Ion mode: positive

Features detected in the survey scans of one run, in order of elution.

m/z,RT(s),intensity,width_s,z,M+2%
202.013,123,5.0e3,10,-,-
273.058,123,1.3e4,2,-,-
137.045,123,9.6e3,2,-,-
255.598,123,6.6e3,2,2,-
201.122,123,4.7e3,3,-,-
311.124,124,2.3e4,2,1,-
342.089,124,6.7e3,2,-,-
320.106,124,4.5e3,2,-,-
358.694,124,6.9e3,2,-,-
218.151,124,6.2e3,11,-,-
203.034,124,4.7e3,13,-,-
218.977,124,4.5e3,12,-,-
295.129,124,1.6e4,2,1,-
160.987,124,1.4e4,25,-,-
236.070,124,7.3e3,3,-,-
257.975,125,6.4e3,3,-,-
290.945,125,6.7e3,24,-,-
172.309,126,1.8e4,2,-,-
138.541,127,1.6e4,2,-,-
202.107,127,1.5e4,2,-,-
129.536,127,1.4e4,2,-,-
276.075,127,1.2e4,2,-,-
317.101,127,7.1e3,2,-,-
195.122,127,5.4e3,2,-,-
564.135,127,4.4e3,3,-,-
150.049,127,1.4e4,2,-,-
299.090,127,1.2e4,2,-,-
236.073,127,8.5e3,3,-,-
170.081,127,7.7e3,2,-,-
350.087,128,3.1e4,2,1,-
312.130,128,2.7e4,2,1,-
185.023,128,7.6e3,63,-,-
252.071,128,7.8e3,2,-,-
201.122,129,8.7e3,2,1,-
70.013,129,5.6e3,112,-,-
367.197,129,9.2e3,2,-,-
338.050,129,8.6e3,2,-,-
360.033,129,7.3e3,2,-,-
279.096,129,6.6e3,4,-,-
236.070,129,6.5e3,8,-,-
203.111,130,5.4e3,1,-,-
272.933,130,6.7e3,14,-,-
406.234,131,5.4e3,1,-,-
225.124,131,1.5e4,2,1,-
305.126,131,1.1e4,3,-,-
249.159,131,9.1e3,3,-,-
115.054,131,6.0e3,3,-,-
145.065,132,1.7e4,2,1,-
190.087,132,1.2e4,2,-,-
207.111,132,5.0e3,2,-,-
306.141,132,4.4e3,2,-,-
201.044,132,4.4e3,2,-,-
543.275,133,5.4e3,2,-,-
236.999,133,4.8e3,15,-,-
334.160,133,9.9e3,2,1,-
297.170,133,3.3e4,2,2,-
417.245,133,1.9e4,2,1,-
257.975,133,6.1e3,7,1,-
446.259,133,5.5e3,2,-,-
256.459,134,6.3e3,2,-,-
202.014,134,5.2e3,84,-,-
356.205,134,5.0e3,2,2,-
517.260,134,1.7e4,2,1,-
384.186,134,1.2e4,2,2,-
729.407,134,8.2e3,2,1,-
472.755,134,7.1e3,2,2,-
630.342,134,6.4e3,2,-,-
302.195,134,2.6e4,2,1,-
485.356,134,8.9e3,2,-,-
243.184,134,5.0e3,2,-,-
255.942,135,1.2e4,5,-,-
218.977,135,4.8e3,5,-,-
142.976,135,2.7e4,23,-,-
206.048,135,9.0e3,2,-,-
218.151,135,7.4e3,83,-,-
272.936,135,6.8e3,3,-,-
296.137,136,1.1e4,3,-,-
118.122,136,7.1e3,21,-,-
480.259,136,4.3e3,2,2,-
229.155,136,2.1e4,2,-,-
296.132,136,1.2e4,3,-,-
586.343,136,5.8e3,2,2,-
318.177,136,9.8e3,2,3,-
476.761,137,1.3e4,2,2,-
326.094,137,5.3e3,2,-,-
446.260,137,7.8e3,4,1,-
231.907,137,5.8e3,11,-,-
340.685,138,1.3e4,3,1,-
359.656,138,4.3e3,3,-,-
239.149,138,1.3e4,2,-,-
257.975,138,6.1e3,2,-,-
298.097,138,1.7e4,4,1,-
136.062,138,6.1e3,5,-,-
588.818,138,5.8e3,2,-,-
277.107,138,5.4e3,2,-,-
588.570,138,4.6e3,2,2,-
546.496,138,4.3e3,2,-,-
546.306,138,5.4e3,2,-,-
571.062,138,5.3e3,2,-,-
341.205,139,7.0e3,2,-,-
569.322,139,6.1e3,2,-,-
569.069,139,5.5e3,2,2,-
551.559,139,6.8e3,2,-,-
571.914,139,5.3e3,2,-,-
551.308,139,4.3e3,2,2,-
348.177,139,1.7e4,2,1,-
346.222,139,1.3e4,2,-,-
267.019,139,4.6e3,3,-,-
334.141,139,4.3e3,2,-,-
276.181,140,7.9e3,2,-,-
601.334,140,7.3e3,3,1,-
229.152,140,7.2e3,5,-,-
243.184,140,2.3e4,2,-,-
160.078,140,1.8e4,2,-,-
306.038,140,1.8e4,2,-,-
302.080,140,7.5e3,3,1,-
273.071,140,7.5e3,2,-,-
290.056,140,7.1e3,2,-,-
243.682,140,6.9e3,2,-,-
689.166,140,5.8e3,2,-,-
193.521,140,4.5e3,3,-,-
469.115,140,4.5e3,2,-,-
249.062,140,4.3e3,2,-,-
130.065,140,3.8e4,2,1,-
447.133,140,3.6e4,2,-,-
243.044,140,2.5e4,2,-,-
284.071,140,1.4e4,2,1,-
178.135,140,1.2e4,2,-,-
373.000,140,1.1e4,3,-,-
91.054,140,1.1e4,2,-,-
341.013,140,8.8e3,3,-,-
531.085,140,4.9e3,2,-,-
345.090,140,4.8e3,2,-,-
622.328,141,5.1e3,2,-,-
474.754,141,8.2e3,2,-,-
414.906,141,7.9e3,2,-,-
376.173,141,4.3e3,3,-,-
325.519,142,1.3e4,2,3,-
487.774,142,7.9e3,2,2,-
520.747,142,5.6e3,2,2,-
311.034,142,5.1e3,4,-,-
293.027,142,9.9e3,3,1,-
386.629,142,6.5e3,2,2,-
734.300,142,5.1e3,2,1,-
441.332,143,1.4e4,2,-,-
577.261,143,9.0e3,2,1,-
237.002,143,4.9e3,3,-,-
221.169,143,1.1e4,2,2,-
304.188,143,6.7e3,2,-,-
475.505,143,6.6e3,2,-,-
475.255,143,6.4e3,4,2,-
418.230,143,5.6e3,2,-,-
114.091,143,5.0e3,3,-,-
633.339,143,4.5e3,3,3,-
332.180,143,7.7e3,2,-,-
532.788,143,5.5e3,1,-,-
236.070,143,5.2e3,3,-,-
507.519,144,4.8e3,3,2,-
413.142,144,1.2e4,2,-,-
692.042,144,5.4e3,2,3,-
360.683,145,5.0e3,2,-,-
412.559,145,4.8e3,4,-,-
132.101,145,1.2e4,2,-,-
244.117,145,9.5e3,2,-,-
368.230,145,8.2e3,2,-,-
118.122,145,6.7e3,11,-,-
299.092,145,6.1e3,2,-,-
390.185,145,6.0e3,2,-,-
362.191,145,6.9e3,2,-,-
139.018,146,9.6e3,210,-,-
218.974,146,4.7e3,14,-,-
572.291,146,4.3e3,3,3,-
572.622,146,5.0e3,2,-,-
283.175,146,2.6e4,2,1,-
257.979,147,5.4e3,3,-,-
316.211,147,1.6e4,2,1,-
176.554,148,4.7e3,36,-,-
272.936,148,7.4e3,2,-,-
126.991,148,5.2e3,36,-,-
547.950,148,5.0e3,3,3,-
236.999,148,5.0e3,14,-,-
461.249,149,7.1e3,2,3,-
691.384,149,5.1e3,2,3,-
471.205,149,4.4e3,2,3,-
458.556,149,9.2e3,2,3,-
301.119,149,6.3e3,4,-,-
384.773,149,1.2e4,2,2,-
128.019,150,1.5e4,208,-,-
174.021,150,1.4e4,2,-,-
520.239,150,7.6e3,3,3,-
760.882,150,4.9e3,3,2,-
268.660,150,9.2e3,2,-,-
454.247,150,7.7e3,1,-,-
286.175,150,5.9e3,2,-,-
222.150,150,6.2e3,3,-,-
208.097,150,4.6e3,2,-,-
269.126,151,3.7e4,2,1,-
257.184,151,7.9e3,3,-,-
218.977,151,4.3e3,3,-,-
241.981,151,3.6e4,2,-,-
88.952,151,2.8e4,2,-,-
316.054,151,2.4e4,1,-,-
198.940,151,1.9e4,1,1,-
188.920,151,1.4e4,1,-,-
136.076,151,1.4e4,1,-,-
285.101,151,1.3e4,2,-,-
231.908,151,1.2e4,13,-,-
151.035,151,1.0e4,15,-,-
120.080,151,9.3e3,3,-,-
100.111,151,6.5e3,1,-,-
77.037,151,5.9e3,2,-,-
585.369,151,9.0e3,2,-,-
523.230,152,2.0e4,2,3,-
765.369,152,1.8e4,2,2,-
392.680,152,1.6e4,2,-,-
392.927,152,1.4e4,2,-,-
535.884,152,5.8e3,1,3,-
517.911,152,5.5e3,2,3,-
166.087,152,7.5e3,2,-,-
396.876,152,6.0e3,2,-,-
130.160,153,2.0e4,2,1,-
327.202,153,3.3e4,2,1,-
344.227,153,2.1e4,2,1,-
239.969,153,7.1e3,7,-,-
749.635,153,6.6e3,2,2,-
365.155,153,6.0e3,2,-,-
607.702,153,4.6e3,2,-,-
600.115,154,3.2e4,2,-,-
500.263,154,3.1e4,2,3,-
600.316,154,2.7e4,2,-,-
500.098,154,1.9e4,2,3,-
599.915,154,1.8e4,2,1,-
600.516,154,1.6e4,2,-,-
749.890,154,1.0e4,2,2,-
600.716,154,8.8e3,2,-,-
585.046,154,6.4e3,2,-,-
126.990,154,4.6e3,4,-,-
218.974,154,4.5e3,2,-,-
272.936,155,7.8e3,3,-,-
358.197,155,1.6e4,2,-,-
337.089,155,4.8e3,2,-,-
172.005,155,4.6e3,2,-,-
218.977,155,4.5e3,6,-,-
257.975,155,5.3e3,9,-,-
583.280,156,5.4e3,2,2,-
578.804,156,1.4e4,2,-,-
924.273,156,1.2e4,2,-,-
695.504,156,9.0e3,3,-,-
932.664,156,7.9e3,2,-,-
246.170,156,7.3e3,2,-,-
269.083,156,6.9e3,1,-,-
144.101,156,6.2e3,2,-,-
627.831,156,6.2e3,2,-,-
627.995,156,6.1e3,2,-,-
212.089,156,5.9e3,2,-,-
538.291,156,4.7e3,2,-,-
965.463,156,4.5e3,2,-,-
135.045,156,4.4e3,2,-,-
791.748,156,3.9e4,4,-,-
924.879,156,3.8e4,2,-,-
950.490,156,3.8e4,2,-,-
661.346,156,3.5e4,2,-,-
950.092,156,3.3e4,2,1,-
924.473,156,3.2e4,2,1,-
710.509,156,3.0e4,2,-,-
950.688,156,2.9e4,2,-,-
925.075,156,2.6e4,2,-,-
578.056,156,2.5e4,2,1,-
993.506,156,2.4e4,2,-,-
777.056,156,2.3e4,2,2,-
798.234,156,2.2e4,2,3,-
642.333,156,2.1e4,3,-,-
594.066,156,2.0e4,2,1,-
776.894,156,2.0e4,2,3,-
594.814,156,1.8e4,2,-,-
798.733,156,1.8e4,2,-,-
684.484,156,1.8e4,3,-,-
993.302,156,1.7e4,2,1,-
925.280,156,1.7e4,2,-,-
950.888,156,1.6e4,2,-,-
777.387,156,1.5e4,1,-,-
957.879,156,1.5e4,2,-,-
715.354,156,1.4e4,3,-,-
666.338,156,1.4e4,2,-,-
932.263,156,1.4e4,2,-,-
958.077,156,1.3e4,2,-,-
715.500,156,1.3e4,2,-,-
932.467,156,1.1e4,3,-,-
695.362,156,1.1e4,2,-,-
949.892,156,1.1e4,2,-,-
666.056,156,1.1e4,2,-,-
957.677,156,1.0e4,2,1,-
621.072,156,1.0e4,2,-,-
958.275,156,9.9e3,2,-,-
932.063,156,9.9e3,3,1,-
994.102,156,9.6e3,2,-,-
666.480,156,9.0e3,2,-,-
834.908,156,8.3e3,3,-,-
798.063,156,8.3e3,2,-,-
695.070,156,7.7e3,2,-,-
594.937,156,7.5e3,3,-,-
776.725,156,7.3e3,2,-,-
578.933,156,7.1e3,3,-,-
774.563,156,6.5e3,2,-,-
795.732,156,6.4e3,2,3,-
715.790,156,6.3e3,2,-,-
783.554,156,6.2e3,2,-,-
777.727,156,6.1e3,3,-,-
958.476,156,6.1e3,2,-,-
695.647,156,5.9e3,2,-,-
932.867,156,5.5e3,2,-,-
694.928,156,5.3e3,2,-,-
666.625,156,5.3e3,2,-,-
954.682,156,5.2e3,2,-,-
682.353,156,5.2e3,3,-,-
939.852,156,5.1e3,3,-,-
587.808,156,5.0e3,2,-,-
954.884,156,4.9e3,2,-,-
946.463,156,4.9e3,2,-,-
699.503,156,4.7e3,2,-,-
957.479,156,4.7e3,3,-,-
940.066,156,4.7e3,2,-,-
929.277,156,4.5e3,2,-,-
621.449,156,3.5e4,2,-,-
621.321,156,3.4e4,2,-,-
782.908,156,3.3e4,2,-,-
642.479,156,3.3e4,2,-,-
709.649,156,3.3e4,2,1,-
587.183,156,3.0e4,2,-,-
642.623,156,2.7e4,2,-,-
621.573,156,2.7e4,2,-,-
798.399,156,2.6e4,3,2,-
587.311,156,2.5e4,2,-,-
671.349,156,2.5e4,2,-,-
621.195,156,2.4e4,3,2,-
749.555,156,2.4e4,3,-,-
993.703,156,2.2e4,2,-,-
587.062,156,2.1e4,2,2,-
587.431,156,2.0e4,2,-,-
684.493,156,2.0e4,3,-,-
670.637,156,1.9e4,2,1,-
828.750,156,1.8e4,3,-,-
834.412,156,1.8e4,3,-,-
684.636,156,1.8e4,2,-,-
642.767,156,1.8e4,2,-,-
938.885,156,1.7e4,2,-,-
993.904,156,1.6e4,2,-,-
834.251,156,1.5e4,2,3,-
782.244,156,1.5e4,2,-,-
684.345,156,1.5e4,3,-,-
939.084,156,1.4e4,2,-,-
783.235,156,1.4e4,2,-,-
792.905,156,1.3e4,3,-,-
562.422,156,1.3e4,2,-,-
671.493,156,1.3e4,2,-,-
834.747,156,1.3e4,2,-,-
666.198,156,1.2e4,3,-,-
697.501,156,1.2e4,2,-,-
684.775,156,1.2e4,3,-,-
562.174,156,1.1e4,2,-,-
715.213,156,1.1e4,2,-,-
642.912,156,1.1e4,2,-,-
695.217,156,1.0e4,2,-,-
749.891,156,1.0e4,2,-,-
642.198,156,1.0e4,3,-,-
788.896,156,1.0e4,2,3,-
562.549,156,1.0e4,2,-,-
715.641,156,9.5e3,2,-,-
899.268,156,8.5e3,2,-,-
547.174,156,8.5e3,2,-,-
697.649,156,8.5e3,2,-,-
621.824,156,8.3e3,2,-,-
939.485,156,8.3e3,2,-,-
697.360,156,7.7e3,3,-,-
898.865,156,7.5e3,2,-,-
799.071,156,7.1e3,2,-,-
835.084,156,6.7e3,2,-,-
676.201,156,6.6e3,2,-,-
774.393,156,6.6e3,3,3,-
993.107,156,6.5e3,2,-,-
587.690,156,6.3e3,3,-,-
804.888,156,6.3e3,2,-,-
684.205,156,6.1e3,3,-,-
804.719,156,5.8e3,3,3,-
795.578,156,5.4e3,2,2,-
676.639,156,5.4e3,2,-,-
899.468,156,5.4e3,2,-,-
643.049,156,5.3e3,2,-,-
813.417,156,5.2e3,2,2,-
685.068,156,5.1e3,2,-,-
619.319,156,4.9e3,3,-,-
965.663,156,4.9e3,2,-,-
946.677,156,4.9e3,2,-,-
831.747,156,4.6e3,3,3,-
938.485,156,4.6e3,2,-,-
528.503,156,4.4e3,2,-,-
840.741,156,4.3e3,3,3,-
621.328,157,2.7e4,4,-,-
749.390,157,2.6e4,3,-,-
749.230,157,2.0e4,3,2,-
